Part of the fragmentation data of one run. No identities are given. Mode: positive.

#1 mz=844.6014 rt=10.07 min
844.6009 100
679.4741 1
621.4332 1
563.3871 1
505.3448 1

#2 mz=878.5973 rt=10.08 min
846.6083 5
846.1069 21
845.6041 54
845.1022 94
844.6008 100
844.0956 3
843.5938 4

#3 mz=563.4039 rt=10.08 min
561.3817 15
561.0499 11
560.7135 12
505.3429 10
503.3347 7
467.3180 10
447.3020 21
438.7982 11
438.2956 17
409.2796 14
390.2628 9
389.2616 24
380.2553 17
371.2500 10
331.2191 9
313.2029 13
226.9571 100
186.1319 8
175.1394 8
158.9681 77
117.0943 17
90.9783 21

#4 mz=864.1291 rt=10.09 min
853.6033 26
830.0789 45
829.5771 60
795.5629 43
737.5160 63
679.4721 80
621.4308 79
563.3887 85
506.3492 28
505.3465 100
447.3028 94
389.2593 91
331.2174 45
313.2068 25
233.1800 52
215.1511 29
186.1298 61
175.1369 76
157.1253 45
157.1087 50
117.0932 90
99.0827 29

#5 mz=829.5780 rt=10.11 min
829.5762 100
807.0700 1
795.5553 2
793.5478 1
737.5157 2
680.4778 1
679.4722 3
621.4352 3
563.3887 4
505.3463 4
447.2987 3
430.9241 1
420.8950 2
389.2603 2
352.9027 1
313.2049 1
226.9561 6
216.9285 2
186.1276 1
175.1369 1
157.1264 2
117.0931 5

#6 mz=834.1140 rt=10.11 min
831.5804 15
831.0833 52
830.5818 100
830.0812 57
795.5675 4
737.5222 7
680.4753 4
679.4768 6
621.4335 10
563.3879 7
505.3465 8
447.3018 8
430.9262 3
389.2594 8
371.2467 3
362.9340 4
313.2023 4
226.9566 13
175.1374 8
157.1250 3
117.0936 10
115.0773 3

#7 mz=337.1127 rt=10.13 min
337.1132 100
335.1892 11

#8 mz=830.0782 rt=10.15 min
830.0775 100
827.5832 1
795.5528 2
737.5132 2
680.4724 1
679.4796 3
621.4342 2
563.3904 1
505.3387 2
447.3011 3
420.8991 2
362.9383 1
354.8971 1
352.9064 2
265.9656 1
233.1796 2
226.9576 9
216.9280 4
158.9687 2
157.1296 2
157.1090 1
117.0955 2

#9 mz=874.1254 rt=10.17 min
874.1241 100
872.6120 6
845.6060 3
845.0998 5
844.6021 7
737.5185 1
679.4758 1
563.3912 1
505.3488 1
447.3016 1
389.2588 1
226.9558 1
186.1286 1
117.0918 1

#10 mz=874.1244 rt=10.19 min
874.1235 100
872.6146 6
845.6081 1
845.1030 2
844.5982 2
679.4736 1
505.3493 1
389.2588 1
186.1282 1

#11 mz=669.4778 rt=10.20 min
669.4839 100
667.7972 10
667.4592 17
667.1164 6
666.6466 5
666.4567 8
365.1420 5
312.3032 6
311.3001 17
310.2894 5
309.2908 5
265.9679 6
226.9559 31
158.9675 11
129.9910 9

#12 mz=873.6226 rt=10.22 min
873.6223 100
795.5600 1
737.5175 1
679.4748 1
621.4313 1
563.3892 1
505.3460 1
447.3003 1

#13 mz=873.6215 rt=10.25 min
873.6218 100
737.5157 1
679.4737 1
621.4343 1
563.3860 1
505.3459 1

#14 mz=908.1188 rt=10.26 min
875.6303 6
875.1257 18
874.6264 43
874.1240 83
873.6219 100
873.1209 3
872.6143 3
226.9569 3

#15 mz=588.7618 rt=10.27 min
563.3873 60
505.3405 68
467.3194 35
447.3028 73
438.2948 52
429.2903 38
409.2766 45
390.2654 48
389.2617 100
380.2541 45
331.2122 48
117.0925 44

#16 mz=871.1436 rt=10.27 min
853.5981 39
796.5643 28
795.5607 48
738.5184 33
737.5159 67
680.4695 27
679.4750 100
622.4314 27
621.4308 80
564.3936 29
563.3868 80
506.3504 25
505.3447 95
447.3012 84
389.2580 71
233.1793 34
215.1492 27
186.1290 40
175.1372 43
157.1245 28
157.1072 47
117.0932 41

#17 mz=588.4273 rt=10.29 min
563.3865 62
506.3438 28
505.3460 100
496.8507 32
496.3459 38
467.3236 36
447.3026 82
438.2965 39
409.2787 33
389.2592 97
380.2553 28
351.2346 35
331.2175 28
313.2068 29

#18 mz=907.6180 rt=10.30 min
875.6289 7
875.1276 24
874.6270 62
874.1238 95
873.6219 100
873.1186 3
872.6141 2

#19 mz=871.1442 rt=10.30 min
853.6020 38
796.5683 30
795.5591 53
738.5218 28
737.5176 89
679.4736 88
622.4337 30
621.4312 86
564.3882 28
563.3890 100
505.3426 72
447.3025 88
389.2587 47
331.2163 28
273.1939 26
233.1819 37
186.1281 49
175.1376 43
157.1256 34
157.1084 29
117.0925 53
115.0786 29

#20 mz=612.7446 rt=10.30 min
610.7655 4
610.4361 4
610.0927 7
609.7630 19
609.4284 13
591.7579 3
591.4094 6
591.0817 23
590.7474 58
590.4126 100
590.2668 2
590.0801 81
589.7455 2
589.6489 2
589.4064 3
337.1110 2
226.9559 3
216.9290 3
158.9692 5
90.9770 3

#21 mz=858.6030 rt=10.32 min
858.5983 100
856.0979 2
855.6613 2
855.6074 2
853.5969 2
835.6080 1
795.5574 3
737.5117 2
680.4756 1
679.4803 3
621.4350 2
563.3881 4
505.3466 2
447.3021 2
389.2580 2
352.9087 1
233.1801 2
226.9578 6
175.1363 2
158.9668 1
157.1258 2
117.0941 3

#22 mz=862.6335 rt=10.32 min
860.6078 8
860.1027 31
859.6022 65
859.1010 100
858.5988 30
795.5527 4
738.5313 2
737.5170 4
680.4777 3
679.4706 5
621.4241 4
563.3882 5
505.3423 5
447.2989 8
389.2564 4
331.2178 3
226.9555 4
186.1282 2
175.1345 3
157.1258 2
157.1058 3
117.0933 5

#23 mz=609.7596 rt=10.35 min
609.7613 100
591.4189 2
591.0846 8
590.7480 19
590.4146 44
590.0757 52
338.1204 2
337.1117 3
268.9756 2
265.9694 2
226.9577 5
205.0811 2
200.9586 2
158.9662 2
135.0076 2
129.9893 2
90.9804 2

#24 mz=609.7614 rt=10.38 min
609.7615 100
591.0858 1
590.7448 2
590.4147 5
590.0790 4
389.2638 1
337.1143 1
226.9540 1
200.9574 1
158.9705 1

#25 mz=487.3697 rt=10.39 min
487.3714 100
485.3604 6
240.9242 3
226.9580 13
217.0852 3
216.9289 7
158.9668 9
129.9921 4
90.9781 14
82.9453 3

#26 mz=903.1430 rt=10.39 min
903.1442 100
901.6340 11
901.5162 1
900.6557 1
900.3177 1
899.9772 2
899.6473 1
875.1268 1
874.6208 4
874.1219 11
873.6217 14
737.5104 1
679.4713 1
447.3052 1
430.9259 1
389.2610 1
362.9342 1
226.9581 3
158.9675 1

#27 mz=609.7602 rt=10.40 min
609.7604 100
590.7396 1
590.4111 2
590.0740 1
563.3929 1
505.3404 1
447.3012 1
389.2592 1
226.9546 1
129.9917 1

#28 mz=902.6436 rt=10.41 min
902.6426 100
900.6500 1
900.3145 1
899.9772 1
899.6445 1
874.6301 1
874.1224 2
873.6174 3
737.5165 1
679.4739 1
563.3875 1
505.3432 1
430.9241 1
226.9560 1
186.1275 1
175.1362 1

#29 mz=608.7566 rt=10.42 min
608.7543 100
605.4305 4
590.4115 4
590.0792 6
563.3870 5
506.3457 3
505.3434 4
447.2996 5
438.2982 5
389.2574 5
351.2368 3
337.1111 4
331.2155 3
265.9678 10
226.9562 7
197.9812 3
158.9668 7
129.9898 6

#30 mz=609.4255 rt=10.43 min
609.4255 100
447.3047 1

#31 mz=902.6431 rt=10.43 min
902.6423 100
900.3193 1
874.1201 1
873.6194 1
737.5191 1
679.4749 1
621.4335 1
505.3442 1
389.2604 1
226.9570 1
175.1360 1

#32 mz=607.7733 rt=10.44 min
605.4352 45
603.4147 37
563.3882 71
525.3690 39
505.3462 100
447.3044 94
438.7982 33
438.2998 47
409.2741 58
389.2592 64
380.2519 70
351.2344 35
331.2178 45
265.9688 91
226.9577 61
158.9666 54

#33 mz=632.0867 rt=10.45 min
610.7641 9
610.4273 22
610.3657 3
610.0938 59
609.7616 100
609.6477 3
609.4255 95
609.3478 4
609.0819 4
608.7559 6
362.9369 2
226.9570 40
158.9676 18
90.9779 7

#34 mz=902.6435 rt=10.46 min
902.6426 100
679.4714 1
621.4289 1
563.3884 1
505.3422 1
226.9551 1

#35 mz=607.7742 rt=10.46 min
605.4346 34
604.1815 30
563.3873 82
505.3470 62
496.8347 30
496.3441 33
467.3171 52
447.3003 100
438.2927 45
409.7791 45
409.2776 84
389.2569 65
380.2566 35
313.2090 32
265.9686 81
226.9562 46
129.9901 34

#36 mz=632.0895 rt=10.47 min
610.7650 6
610.4292 23
610.0945 60
609.7609 100
609.4267 94
609.3361 2
609.0883 5
608.7555 4
226.9571 39
158.9679 13
90.9773 4

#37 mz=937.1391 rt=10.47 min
905.1631 2
904.6479 6
904.1458 24
903.6464 50
903.1450 98
903.0199 2
902.6431 100
902.1398 3
901.6382 3

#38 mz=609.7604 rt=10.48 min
610.0952 62
609.7602 100
609.4258 94
609.0897 4
608.7543 4

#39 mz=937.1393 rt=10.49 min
905.1487 3
904.6490 8
904.1496 22
903.6454 50
903.1448 90
902.6429 100
902.1381 3
901.6428 3

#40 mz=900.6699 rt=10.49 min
900.6632 39
853.6026 44
795.5576 67
738.5217 29
737.5170 85
680.4755 27
679.4727 100
621.4294 86
564.3919 32
563.3890 90
506.3485 35
505.3454 99
447.3037 88
389.2581 46
244.1723 27
233.1808 42
226.9552 39
186.1273 45
175.1375 51
157.1265 48
157.1080 27
117.0940 46

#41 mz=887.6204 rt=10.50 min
887.6180 100
885.6287 1
884.6085 1
883.6063 1
864.6375 1
853.5876 2
795.5596 1
737.5161 4
679.4745 3
621.4312 2
563.3900 3
561.3644 1
505.3491 2
447.3010 4
389.2563 2
226.9564 6
216.9317 2
157.1271 2
117.0947 3
115.0776 1
99.0838 2
90.9800 1

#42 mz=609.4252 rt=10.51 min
609.4249 100
447.3014 1

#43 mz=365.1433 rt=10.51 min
365.1447 100
363.2196 4
226.9553 21
158.9675 34
90.9779 69

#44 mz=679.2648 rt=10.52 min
677.4628 3
676.4632 3
610.0969 3
609.7664 3
609.4288 4
367.1498 5
366.1459 29
365.1432 100
338.1138 12
337.1130 47
226.9560 6
216.9271 2
158.9690 3

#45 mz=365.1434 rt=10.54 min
365.1439 100
349.2104 3
243.1049 8
226.9575 20
161.0193 3
158.9673 42
90.9782 54

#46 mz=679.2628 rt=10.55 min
677.4669 4
609.7615 4
609.4214 4
367.1500 4
366.1461 29
365.1436 100
338.1165 12
337.1111 53
243.1032 3
226.9572 5
158.9677 3

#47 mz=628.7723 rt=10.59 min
628.7722 100
626.5128 1
625.4606 1
621.4279 1
610.7596 2
610.4310 5
610.0929 17
610.0219 1
609.9503 1
609.7598 28
609.4240 28
608.7530 1
447.3007 1
409.2756 1
365.1414 1
337.1119 1
317.1770 2
226.9557 4
218.9245 2
216.9280 1
158.9678 2
129.9894 1

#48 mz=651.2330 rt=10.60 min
629.4404 4
629.1058 6
628.7705 6
609.7565 2
609.4257 3
339.1187 3
338.1159 18
337.1115 100
226.9563 4

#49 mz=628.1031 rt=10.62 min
628.1018 100
626.5078 3
625.3931 2
621.4213 4
610.0949 17
609.7577 32
609.4260 38
563.3913 3
505.3469 5
467.3199 3
447.2934 4
438.2987 3
389.2557 4
379.2507 4
337.1128 2
227.9596 3
226.9561 16
218.9250 9
217.0861 3
216.9279 14
158.9675 8
90.9777 5

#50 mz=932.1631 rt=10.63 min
932.1649 100
930.6509 11
929.7200 1
929.5523 1
928.6227 1
904.1462 2
903.6426 7
903.5493 1
903.1461 15
902.6402 18
795.5602 1
737.5138 1
679.4739 1
505.3485 1
447.3085 1
352.9068 1
273.1953 1
265.9652 1
226.9558 1
216.9283 1
215.1504 1
117.0928 1

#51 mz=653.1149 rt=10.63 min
653.1155 11
629.7760 3
629.4412 10
629.1085 20
628.7728 20
628.4362 4
628.0986 2
339.1171 3
338.1158 18
337.1122 100
226.9576 4

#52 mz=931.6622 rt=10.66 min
931.6633 100
903.6434 1
903.1454 3
902.6420 4
795.5638 1
737.5150 1
679.4681 1
621.4310 1
563.3854 1
447.3005 1
389.2599 1
226.9564 1
158.9674 1

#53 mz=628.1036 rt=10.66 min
628.1003 100
621.4222 4
610.1038 3
609.7607 7
609.4202 8
563.3885 2
505.3409 4
496.3399 2
467.3199 3
447.2995 6
438.8019 3
438.2961 3
409.2757 3
389.2604 4
371.2486 3
226.9580 11
218.9232 4
216.9270 7
158.9670 6
117.0932 2

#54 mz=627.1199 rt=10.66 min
621.4302 58
609.4202 36
563.3851 41
505.3480 31
496.8406 25
496.3404 26
447.3040 66
438.7973 26
438.2983 33
409.2773 46
389.2570 37
313.2082 25
226.9562 100
218.9242 34
216.9282 76
158.9669 47
90.9792 28

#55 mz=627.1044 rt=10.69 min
621.4131 78
563.3710 63
506.3335 30
505.3306 79
496.3249 37
467.3078 34
447.2888 77
438.2860 42
409.2631 52
389.2451 61
380.2447 31
371.2349 31
351.2245 28
226.9507 100
216.9216 85
158.9638 39

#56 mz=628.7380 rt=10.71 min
629.0717 100
628.9232 1
628.7375 86
628.3995 4
628.0662 4

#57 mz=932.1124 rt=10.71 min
932.1129 100
930.6042 3
737.4761 1
621.3970 1
563.3553 1

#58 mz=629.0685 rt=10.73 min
629.4033 66
629.0687 100
628.9188 1
628.7341 93
628.3979 3
628.0629 3

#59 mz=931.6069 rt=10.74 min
931.6062 100
737.4727 1
679.4346 1
621.3905 1
563.3535 1

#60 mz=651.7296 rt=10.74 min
648.4100 2
630.4064 4
630.0736 11
629.7372 31
629.4039 67
629.0687 100
628.7337 93
628.3915 2
628.0598 2
339.0941 3
338.0942 17
337.0903 73
226.9419 3

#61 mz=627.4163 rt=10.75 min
622.3943 33
621.3894 100
563.3517 65
505.3148 73
496.3065 50
467.7902 36
467.2921 51
447.2745 89
438.2675 67
409.2487 51
389.2352 73
380.2331 45
351.2115 31
226.9427 79
216.9151 56
158.9581 32
117.0864 40

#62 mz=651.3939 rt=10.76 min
648.7455 3
648.4140 4
648.0768 3
630.0692 7
629.7361 24
629.4011 56
629.0666 100
628.7326 88
338.0929 12
337.0898 57
226.9429 3

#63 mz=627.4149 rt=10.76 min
622.3923 39
621.3928 89
563.3475 79
505.3135 100
496.3062 42
467.7892 34
467.2890 68
447.2715 95
438.2679 70
409.2491 69
389.2357 66
380.2275 46
331.1945 33
313.1849 42
226.9419 80
216.9132 52
158.9581 35
117.0859 37

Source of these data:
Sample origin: Homo sapiens
Mass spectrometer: impact
Extract: methanol-water (1:1)
Material: feces
Method: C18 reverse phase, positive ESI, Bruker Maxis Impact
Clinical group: healthy
Dataset: SEED Grants - - Fecal
Tags: GNPS, SEED Grants, Metabolomics, Fecal
